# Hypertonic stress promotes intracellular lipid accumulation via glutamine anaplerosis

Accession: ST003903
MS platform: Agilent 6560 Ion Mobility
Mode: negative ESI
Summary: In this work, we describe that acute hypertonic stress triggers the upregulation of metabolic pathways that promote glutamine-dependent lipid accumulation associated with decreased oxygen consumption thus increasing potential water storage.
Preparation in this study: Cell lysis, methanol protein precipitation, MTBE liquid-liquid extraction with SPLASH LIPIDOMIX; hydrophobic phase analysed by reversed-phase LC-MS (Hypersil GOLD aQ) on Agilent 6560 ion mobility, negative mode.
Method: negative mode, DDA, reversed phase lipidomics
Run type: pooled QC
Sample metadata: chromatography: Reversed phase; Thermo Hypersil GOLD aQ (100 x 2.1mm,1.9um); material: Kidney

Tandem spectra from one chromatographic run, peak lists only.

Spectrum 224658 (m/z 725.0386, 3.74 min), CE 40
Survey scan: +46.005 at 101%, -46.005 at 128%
above 50% of base peak:
546.9805	524.3026	456.9676	373.0049	259.0004	215.7773	213.0789	148.0758
20-50%:
678.8623	584.0345	558.9639	533.0117	529.0231	512.9805	499.9725	426.9819	415.9956	412.9860	410.9817	394.0257	346.9789	296.9946

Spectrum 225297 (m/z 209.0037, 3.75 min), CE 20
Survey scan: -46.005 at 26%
above 50% of base peak:
198.1983	159.9660	157.8405	116.8783
20-50%:
200.1157	188.9828	176.0401	167.9485	165.2125	163.1344	160.9613	156.8071	149.8674	141.8401	140.1146	126.9295	115.0624	114.8835	105.8456	100.9601
5-20%:
183.9206	128.9192

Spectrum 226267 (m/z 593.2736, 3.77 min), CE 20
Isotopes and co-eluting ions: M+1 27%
above 50% of base peak:
593.2680	576.2448	503.7995	488.9818	427.0555	367.0581	315.0447	304.9979	180.9897	152.9931	133.9930	132.0294	131.0337
20-50%:
554.9683	536.5337	513.4154	507.0046	428.0589	368.9763	330.9882	323.1508	113.0577

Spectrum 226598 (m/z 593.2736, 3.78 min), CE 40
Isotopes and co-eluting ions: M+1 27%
above 50% of base peak:
449.0022	436.0229	394.9733	386.9812	311.9789	310.9675	306.9748	277.2170	272.9969	176.9925	161.9983
20-50%:
474.7819	360.0058	349.0316	329.0209	307.0432	269.1670	264.9902	258.9978	244.9861	241.0072	137.0546

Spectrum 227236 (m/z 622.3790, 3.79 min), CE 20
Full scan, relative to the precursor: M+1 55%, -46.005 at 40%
above 50% of base peak:
576.3147	340.2847	329.0229	239.2407	101.0254
20-50%:
562.0140	503.9918	461.0120	438.9448	405.9943	380.9962	374.9877	373.0098	359.0431	278.9880	230.1475	126.9492
5-20%:
543.0460	499.0191	460.3306	458.9810	434.9743

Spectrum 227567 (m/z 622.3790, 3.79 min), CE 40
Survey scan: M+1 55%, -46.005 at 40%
above 50% of base peak:
563.0121	494.0428	436.0029	384.9926	358.9844	324.9908	292.0032	225.1969	202.9883	152.9917	125.0220
20-50%:
399.0191	349.0021	341.0394	306.9747	304.0084	289.9789	217.0308	194.0542	192.9855	175.1078	161.0794

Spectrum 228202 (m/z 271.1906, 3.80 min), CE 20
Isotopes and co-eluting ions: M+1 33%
above 50% of base peak:
253.1792	230.9864	209.1887	119.0106
20-50%:
243.1711	128.9899
5-20%:
257.2648	250.8419	247.0897	246.7510	225.1388	200.0419	192.7871	184.9988	174.9389	162.9524	153.0293	134.9919	124.0707	123.9701	119.0912	117.1270

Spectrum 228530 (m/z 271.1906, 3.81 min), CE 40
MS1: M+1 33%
above 50% of base peak:
136.1511
20-50%:
262.0657	260.1780	258.9709	250.2751	245.0932	240.1763	236.9008	213.8185	213.1683	189.0869	182.1489	167.1374	164.1618	159.1141	147.0110	138.0481	129.9793	112.9576
5-20%:
248.8142	176.2016	120.0226

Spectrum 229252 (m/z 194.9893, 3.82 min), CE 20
above 50% of base peak:
125.0570
5-20%:
190.9426	178.1313	177.0240	176.8483	173.0728	166.0559	160.1904	152.8601	152.0631	148.9962	147.8568	111.0258	108.1074	104.0931
below 5%:
174.8703	173.2193	157.1904	143.9388	137.1264	124.1464	101.9335

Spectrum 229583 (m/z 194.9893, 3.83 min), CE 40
above 50% of base peak:
101.9272
20-50%:
137.9868
5-20%:
191.0826	190.9138	174.8382	169.7998	145.0086	133.1790	115.0028
below 5%:
186.0074	156.0677	151.8745	149.9214	146.9535	146.8903	138.1012	125.1535	114.0057	112.9761	110.8575	103.0599	102.0494

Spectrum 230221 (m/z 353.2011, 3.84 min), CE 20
above 50% of base peak:
353.2005	207.1338	170.9894	162.9797	123.0821
20-50%:
221.0011
5-20%:
343.1034	312.2487	281.1435	263.8077	251.1063	216.0459	204.9496	115.8656	109.1328
below 5%:
310.8609	253.8076	238.9010	209.9899	174.8060	120.8811	112.9022

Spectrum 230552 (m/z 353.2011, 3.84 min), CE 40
above 50% of base peak:
304.3557	291.0899	154.8107	127.0466
20-50%:
344.1281	328.7665	324.2119	318.8755	309.0378	299.9380	285.7435	284.0300	250.9108	245.8725	199.8254	186.0122	130.1102	100.0086
5-20%:
342.0674	254.7556	247.7569	171.8492

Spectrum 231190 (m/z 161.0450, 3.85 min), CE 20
above 50% of base peak:
152.8702	145.9143	136.0862	110.8795	105.0245	100.0051
20-50%:
158.9825	139.1614	139.0794	123.1275	120.0454	118.8782	116.9161	115.1034	102.0389	101.0894

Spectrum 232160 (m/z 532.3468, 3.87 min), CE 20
above 50% of base peak:
469.2278	409.9901	388.9845	317.2458	298.0161	151.8628	145.0493
20-50%:
471.9949	400.1639	392.9789	347.9380	328.9967	322.9804	305.2370	273.1333	257.0988	165.0919
5-20%:
477.3426	378.9428	325.0049	320.7159	287.9634

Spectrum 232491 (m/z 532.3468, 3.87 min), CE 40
above 50% of base peak:
318.9762	306.9840	294.9996	276.9909	232.9866	166.9892
20-50%:
411.9796	377.1774
5-20%:
500.9937	492.6940	472.8110	439.0977	407.1501	398.9828	380.0332	373.4403	277.0538	255.1387	168.0736	166.0072	148.9283
below 5%:
226.1586

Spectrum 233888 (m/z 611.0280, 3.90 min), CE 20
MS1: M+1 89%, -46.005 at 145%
above 50% of base peak:
465.0425	462.3385	427.0377	399.0269	263.2368	236.9977	176.9928
20-50%:
534.9602	451.0168	431.0573	427.0011	414.9818	406.3188	385.2007	370.2584	355.9742	338.0092	336.9812	319.0122	300.1539	222.9671	151.9701

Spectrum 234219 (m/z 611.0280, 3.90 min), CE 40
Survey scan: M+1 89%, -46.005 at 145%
above 50% of base peak:
525.2029	475.9734	446.0002	386.9816	366.9791	353.9935	246.9919	180.9917	138.9080
20-50%:
543.1838	506.4684	423.0087	406.8979	392.9655	361.9965	338.9816	313.0046	311.0458	308.9828	280.9997
5-20%:
452.2424	406.9888

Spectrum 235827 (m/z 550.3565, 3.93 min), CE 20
above 50% of base peak:
531.0259	504.2903	450.9923	406.0215	375.0034	342.9966	329.7219	242.0757	186.9956
20-50%:
469.9945	433.2487	415.2368	408.9902	363.0459	301.9951	265.2119	151.1136	146.9872	122.9161
5-20%:
538.6555	528.6244	522.6303

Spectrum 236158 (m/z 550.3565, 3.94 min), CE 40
above 50% of base peak:
546.5693	410.9858	368.9798	205.0065	146.0072
20-50%:
397.2278	384.3212	382.0006	346.9938	314.0459	268.9849	158.0412
5-20%:
526.0957	521.4626	453.7969	427.6983	419.0059	418.9710	371.9436	196.8194	106.9717	104.1179

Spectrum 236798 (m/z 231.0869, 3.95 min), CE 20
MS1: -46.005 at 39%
above 50% of base peak:
190.9906	120.9899
5-20%:
228.9157	221.9730	220.1328	216.1686	199.1186	198.0896	191.1733	176.0632	173.2100	165.9327	164.8396	156.1155	151.8960	134.0336	131.9688	103.9758	102.1408	101.9757
below 5%:
170.8661	121.9576

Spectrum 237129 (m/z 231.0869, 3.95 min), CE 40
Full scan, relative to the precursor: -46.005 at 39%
above 50% of base peak:
214.2509	115.9402
20-50%:
226.0265	208.1726	179.9036	151.8103	148.0471	128.8876	128.1388	111.8996
5-20%:
222.9635	219.2687	206.0256	201.1548	179.0280	167.8033	155.0227	153.0723	150.8736	124.0746	122.9425	101.0442

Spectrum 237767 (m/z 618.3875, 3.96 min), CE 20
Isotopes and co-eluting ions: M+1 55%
above 50% of base peak:
303.2323	157.0514
5-20%:
579.0123	526.2377	515.0307	498.9973	444.9749	434.9639	427.1664	426.9951	418.9795	375.1965	366.9778	349.6597	332.9883	328.9841	327.0520	240.0046	223.0005	158.0834	156.9967	152.9942

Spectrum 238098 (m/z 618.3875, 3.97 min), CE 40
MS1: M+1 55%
above 50% of base peak:
157.0486	113.0590	113.0012
20-50%:
404.9731	388.9814	358.8941	321.2663	303.2318	267.0470	259.2437	241.0107	157.1215	154.9936	152.9949	135.0083	113.0984
5-20%:
414.9765	364.9892	316.0005	168.9468	138.0609	130.8687

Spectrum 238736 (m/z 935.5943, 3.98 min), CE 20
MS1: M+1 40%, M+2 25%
above 50% of base peak:
474.2630
20-50%:
277.2179
5-20%:
475.2600	155.0650
below 5%:
895.0573	855.1036	751.0016	707.0243	550.9904	413.0234	403.7973	402.9878

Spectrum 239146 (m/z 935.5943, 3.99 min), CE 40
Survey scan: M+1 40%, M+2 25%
above 50% of base peak:
277.2169
5-20%:
474.2602	433.0288	232.9846	186.9968	154.9958
below 5%:
875.0340	748.0266	731.0027	635.8315	601.0062	591.0017	570.9927	570.0539	508.3681	475.2622	357.9763	298.9902	278.2185	234.9938	182.9868	143.0325

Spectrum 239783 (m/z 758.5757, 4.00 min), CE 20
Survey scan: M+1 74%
above 50% of base peak:
695.0739	678.0128	611.0319	487.0482	297.2411	297.1482	297.1292	209.0072
20-50%:
679.0173	661.0002	592.9882	555.0303	534.9993	507.0026	452.9948	439.0312	326.0589	298.1550	297.0972	295.2249	295.1580	233.0365

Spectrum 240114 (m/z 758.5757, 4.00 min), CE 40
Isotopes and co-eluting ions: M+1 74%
above 50% of base peak:
297.2441
20-50%:
186.8582
5-20%:
664.0159	484.9985	471.9735	463.7475	460.0039	450.9840	408.4726	388.9570	375.3980	369.9975	298.2518	297.1568	279.2278	279.0013	253.1167	185.0268	127.0746	101.0241
below 5%:
297.7099	199.7814

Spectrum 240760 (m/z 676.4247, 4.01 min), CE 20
above 50% of base peak:
215.0924
20-50%:
215.1645	215.1264
5-20%:
633.0798	620.0201	616.9910	576.9977	432.9996	422.9797	418.0215	385.9972	383.9930	274.9961	215.0590	197.0648	171.0629	168.8233	166.9896	160.9827	147.9840	128.0405	124.9998

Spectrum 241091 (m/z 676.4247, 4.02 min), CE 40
above 50% of base peak:
420.9965	417.0124	390.9778	367.9801	340.9950	282.9833	263.9939	215.0903	171.1040	153.1301	151.0683	111.0422
20-50%:
436.0261	435.0103	426.9969	326.2568	305.0038	254.9815	252.9901	215.0578	197.1112	125.0603

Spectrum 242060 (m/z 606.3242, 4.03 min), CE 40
above 50% of base peak:
145.0467	144.9889	127.0401	111.0471	100.9999
20-50%:
497.9333	483.0039	447.9840	419.0139	360.9925	335.9812	323.0207	314.9889	295.0017	290.9728	168.9903
5-20%:
443.5019	421.9757	406.9958	291.2302	290.0058	101.0570

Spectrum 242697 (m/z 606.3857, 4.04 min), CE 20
above 50% of base peak:
145.0508	144.9902
20-50%:
403.0033	112.9847
5-20%:
508.0288	501.0176	486.0258	423.0246	398.0150	362.1596	353.1620	336.9594	332.9921	278.9842	265.9992	254.9873	196.9812	178.9928	161.0455	139.0134	127.0390	101.0004

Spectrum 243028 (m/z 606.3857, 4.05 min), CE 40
above 50% of base peak:
425.0400	345.2733	268.9854	213.1474	152.9924	145.0836	144.9905	127.0380	102.0571
20-50%:
417.0108	414.9861	412.2191	358.9900	304.8187	277.2164	277.0184	243.0419	239.0261	235.9918	220.9803	115.0327	100.9971

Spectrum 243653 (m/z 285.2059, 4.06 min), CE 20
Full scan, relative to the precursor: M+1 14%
above 50% of base peak:
265.9887	130.9897	114.0328	102.9991
20-50%:
223.2022	189.1652	133.8848
5-20%:
283.2746	277.8240	277.8066	267.3318	194.1362	185.0366	175.9525	174.9072	120.8314	117.1227	104.1414	102.9540
below 5%:
250.8585	195.2326	166.9756

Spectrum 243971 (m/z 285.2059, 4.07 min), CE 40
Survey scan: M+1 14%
above 50% of base peak:
196.9211
20-50%:
256.9885	233.1321	198.0642	189.0784	188.1759	185.9600	175.1555	174.8704	164.0504	116.9534
5-20%:
276.7646	269.1482	268.7092	263.0177	258.1240	227.0207	217.0998	162.1102	154.0157	107.9340	101.0229

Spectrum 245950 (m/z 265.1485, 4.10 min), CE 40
above 50% of base peak:
262.8880	236.1403	210.1184	134.8843	101.1383
20-50%:
262.9895	261.8181	250.9906	233.0477	217.8255	215.0659	211.0972	201.9544	193.9570	185.2211	144.1266	127.8634	124.9514	121.1527	116.0865	114.9841	100.9705

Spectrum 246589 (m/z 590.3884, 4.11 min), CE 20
above 50% of base peak:
305.2440	304.2365	129.0179
20-50%:
530.3112	529.2644	440.1902	431.0068	406.9997	379.0170	353.0013	349.9995	310.9743	303.2355	244.0787	205.1946	171.1896	152.9976	113.0214
5-20%:
590.3860	384.0052	261.2507	231.1208

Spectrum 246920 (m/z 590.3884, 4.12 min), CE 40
above 50% of base peak:
571.2972	350.9937	325.9556	320.0051	318.0210	317.9824	305.2466	290.9875	269.9973	260.9805	169.0448
20-50%:
427.0026	406.9900	338.9824	337.9990	126.0068	112.9820
5-20%:
365.0074	306.2510	213.7491	189.0832	111.0736

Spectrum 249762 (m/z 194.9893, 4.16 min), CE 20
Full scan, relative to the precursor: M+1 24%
above 50% of base peak:
116.9953
5-20%:
189.0483	188.9302	183.1968	141.8566	134.9651	134.0900	133.8848	131.8569	128.9271	126.9295	124.9630	120.1521	112.0056	104.0466
below 5%:
190.8370	185.2022	184.9941	175.0359	174.7922	170.1307	117.0249

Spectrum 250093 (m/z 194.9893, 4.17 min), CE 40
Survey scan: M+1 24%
above 50% of base peak:
152.1660	150.0761	116.0004
20-50%:
188.9207	184.7908	183.8562	163.0189	160.1815	156.9332	155.9331	142.0762	138.9157	136.9241	134.8964	122.9144	117.9670
5-20%:
175.1079

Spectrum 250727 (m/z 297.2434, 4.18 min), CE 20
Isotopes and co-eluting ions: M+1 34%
above 50% of base peak:
297.2467	184.0167	116.9916
20-50%:
279.2331	191.9932	183.0089	143.0316
5-20%:
280.9215	280.7873	265.3062	245.0555	195.9668	183.9741	175.1969	173.1551	166.2128	165.1120	162.0704	146.1580	139.1696	124.9203	121.1641

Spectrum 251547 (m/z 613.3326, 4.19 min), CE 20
above 50% of base peak:
553.3127	329.2459
20-50%:
552.3141	328.2351	224.0635
5-20%:
555.4404	554.9926	554.3241	513.9793	507.3647	490.0389	488.9947	409.0065	406.9907	398.9800	284.2413	269.1989	261.1862	255.7784	225.0753	225.0065	149.1346

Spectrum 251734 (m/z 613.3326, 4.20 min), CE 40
above 50% of base peak:
408.9833	329.2524	152.9956
20-50%:
537.0193	438.9858	365.2348	327.2372	325.1520	307.9758	307.0546	307.0244	281.2179	268.9780	224.0704	212.9940	188.0080
5-20%:
558.1543	418.9687	354.0821	300.9880	200.9971	129.9476

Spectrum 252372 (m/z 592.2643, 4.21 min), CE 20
above 50% of base peak:
470.2456	469.0094	428.9868	298.9910	212.9884	131.0335
20-50%:
553.0496	524.2693	493.0053	459.1328	428.0281	369.9890	369.9654	357.0119	348.9893	327.2315	325.0072	307.2578	283.2404	243.0130	119.0877	113.0234

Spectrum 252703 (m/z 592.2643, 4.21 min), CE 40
above 50% of base peak:
500.7926	405.9816	366.9912	357.0159	278.9894	214.0452
20-50%:
546.4413	531.7078	517.8007	461.0121	361.0144	310.9958	291.0026	267.0008	261.1561	229.9925	225.9857	140.0091
5-20%:
537.3668	388.9846	347.0432	172.9859

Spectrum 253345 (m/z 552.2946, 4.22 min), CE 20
above 50% of base peak:
498.1347	327.2301	286.9825	267.2328	229.1953	189.1624
20-50%:
517.2247	418.9888	392.9990	387.0247	316.9893	314.0301	293.0769	271.0580	268.2343	249.1881	235.0159	188.9948	152.9971
5-20%:
376.9980	197.9921	196.0300

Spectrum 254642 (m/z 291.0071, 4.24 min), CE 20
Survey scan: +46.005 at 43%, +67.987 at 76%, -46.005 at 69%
above 50% of base peak:
140.9953
20-50%:
186.9893	166.9892	148.0226	141.1786
5-20%:
258.7391	227.0502	225.1857	199.1284	183.7939	182.9428	141.0413	134.8722
below 5%:
269.0056	264.0844	263.9602	250.2311	246.0002	189.9734	188.1950	160.0408	144.9039

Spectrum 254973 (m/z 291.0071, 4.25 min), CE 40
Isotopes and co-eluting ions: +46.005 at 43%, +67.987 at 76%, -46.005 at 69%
above 50% of base peak:
255.9334	250.8592	237.1202	227.0521	215.1075	203.0218	193.9909	144.8998	140.0117	132.1565
20-50%:
286.7611	264.7342	260.0098	259.1639	236.2751	235.8424	231.9238	176.1970	151.8702	116.8407	107.0257	106.9576

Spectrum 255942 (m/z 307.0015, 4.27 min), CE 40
above 50% of base peak:
239.1967	116.9919
20-50%:
187.8041	122.0332	110.9124
5-20%:
297.9603	292.8275	289.1919	276.9265	275.1359	262.1501	251.0017	250.9631	248.0141	244.8215	239.1160	228.7526	225.0710	223.7481	218.1000	130.9801	119.9578

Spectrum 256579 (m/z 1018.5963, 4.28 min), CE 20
above 50% of base peak:
525.2827	524.2772
20-50%:
894.3773	749.9529	720.9855	683.0181	676.9899	622.0752	577.1479	476.2665	438.6581	356.9982	326.1860	303.2303	263.0129
5-20%:
999.0300	872.9726	814.0560	667.0036	605.9990	538.0195	450.2594

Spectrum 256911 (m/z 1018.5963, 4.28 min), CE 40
above 50% of base peak:
525.2843	327.2324	303.2371	152.9960
20-50%:
767.0303	701.3212	685.9492	561.7097	542.8887	533.0157	499.0205	498.2578	425.0234	421.0312	398.0338	322.9621	306.1365	271.0002	253.2156	214.0447	196.0218	156.9900

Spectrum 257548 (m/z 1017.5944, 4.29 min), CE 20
above 50% of base peak:
524.2778
5-20%:
957.0325	911.0178	900.0688	874.0226	790.9939	752.1635	747.5234	616.3233	614.6237	500.2784	466.9935	450.2630	303.2278	303.1260	263.0038	103.0043
below 5%:
977.0104	808.0352	730.9608	504.3049	411.3133

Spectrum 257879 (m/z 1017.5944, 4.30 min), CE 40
above 50% of base peak:
524.2752	327.2279	319.0047	211.1690
20-50%:
792.2079	732.4009	722.0628	712.0227	710.8744	596.4210	517.0134	485.9891	483.5234	469.3795	452.5075	327.0922	318.0078	264.9895	222.9806	196.0353	163.0697
5-20%:
427.3396

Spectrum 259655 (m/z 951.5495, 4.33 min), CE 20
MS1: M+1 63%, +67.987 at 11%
above 50% of base peak:
500.2753	450.2614
20-50%:
893.9982	546.2843	488.9665	361.9427	360.9966	303.2305	289.0038	112.9873
5-20%:
941.9275	831.0073	820.9799	747.0421	616.9961	565.4156	515.0000	501.2818	491.2466	364.9775	298.1583	196.9913

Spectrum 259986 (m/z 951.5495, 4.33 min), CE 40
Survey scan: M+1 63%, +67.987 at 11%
above 50% of base peak:
303.2340
20-50%:
500.0214	310.9915
5-20%:
825.0266	727.0103	709.0477	705.3893	688.0439	667.0120	662.9991	558.4921	543.0046	534.0165	477.0150	469.0464	459.2280	427.0027	397.0354	389.9835	361.0089	274.8602	259.2427

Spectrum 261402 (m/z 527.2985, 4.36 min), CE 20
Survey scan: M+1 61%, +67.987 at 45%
above 50% of base peak:
467.2957	354.9897	330.2490	276.9934	242.2164	241.2139
20-50%:
463.2754	402.9984	381.9938	329.2467	309.2779	296.9778	286.2486	263.0072	214.0490	140.0119
5-20%:
527.2983	366.9720	331.1411	258.9982	246.9926
below 5%:
473.0605

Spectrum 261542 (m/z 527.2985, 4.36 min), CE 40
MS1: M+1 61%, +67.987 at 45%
above 50% of base peak:
242.2207
20-50%:
380.9703	360.0257	340.9858
5-20%:
453.2954	323.0129	268.0191	242.8400
below 5%:
477.4397	393.1922	291.9061	283.0289	242.7641	237.2862

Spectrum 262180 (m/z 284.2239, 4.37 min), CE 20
above 50% of base peak:
212.0834	195.9875
5-20%:
277.9167	272.2485	237.2151	234.0198	228.8894	223.0840	218.2746	215.9539	215.0965	213.2495	203.0572	202.1620	170.9207	161.1290	139.1409	130.8369	124.1171	116.0116	102.8553	100.8937

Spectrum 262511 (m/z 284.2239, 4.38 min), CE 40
above 50% of base peak:
203.9954
20-50%:
272.7249	126.9334
5-20%:
249.1994	245.1317	230.1799	226.1153	217.0487	213.7829	197.2057	189.0952	188.8538	183.9646	182.7923	163.9793	131.8370	125.9092	115.0822	111.9952	108.9767	108.8570	103.0493

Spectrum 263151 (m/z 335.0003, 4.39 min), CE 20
above 50% of base peak:
294.9804	291.2779	210.9810	167.0295
5-20%:
326.9284	320.8031	318.8818	296.0609	289.7361	284.0349	267.8095	261.7624	258.7653	245.1806	209.9572	186.1971	181.7784	176.9015	170.8025	128.8363	122.1574	111.0077

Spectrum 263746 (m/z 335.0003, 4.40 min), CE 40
above 50% of base peak:
279.2985	140.9935	128.9940
20-50%:
222.1956	216.9848
5-20%:
321.0709	316.1436	313.7927	308.8178	269.9302	243.8107	239.7454	228.8105	189.0671	184.2051	178.7813	177.8580	163.0456	162.1943	153.9640	152.8960	135.0337

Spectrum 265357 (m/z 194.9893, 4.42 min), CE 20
above 50% of base peak:
168.8916	113.0648	101.0894
20-50%:
186.0548	183.0502	165.8812	164.1974	162.2076	149.1660	142.0803	134.1665	128.9153	126.1434	111.9435	102.8941
5-20%:
184.9895	175.9017	163.9035	156.8505	148.0386	119.8817	106.8495

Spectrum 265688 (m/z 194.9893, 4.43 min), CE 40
above 50% of base peak:
130.8877
20-50%:
171.0799	140.8777	125.9482
5-20%:
191.9239	189.1836	184.8075	171.2208	168.0564	161.0937	159.9704	159.0045	154.1711	138.9893	127.1568	125.1302	123.1276	113.9463	110.9417	103.8492

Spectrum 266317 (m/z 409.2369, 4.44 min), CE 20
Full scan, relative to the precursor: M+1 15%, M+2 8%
above 50% of base peak:
241.2177
20-50%:
347.3306
5-20%:
347.2962	326.0997	304.9773	284.9871	280.9776	241.0051	232.9884	204.9895	196.0396	135.0314	111.0434
below 5%:
391.3192	319.0121	301.8196	285.9958	250.0003
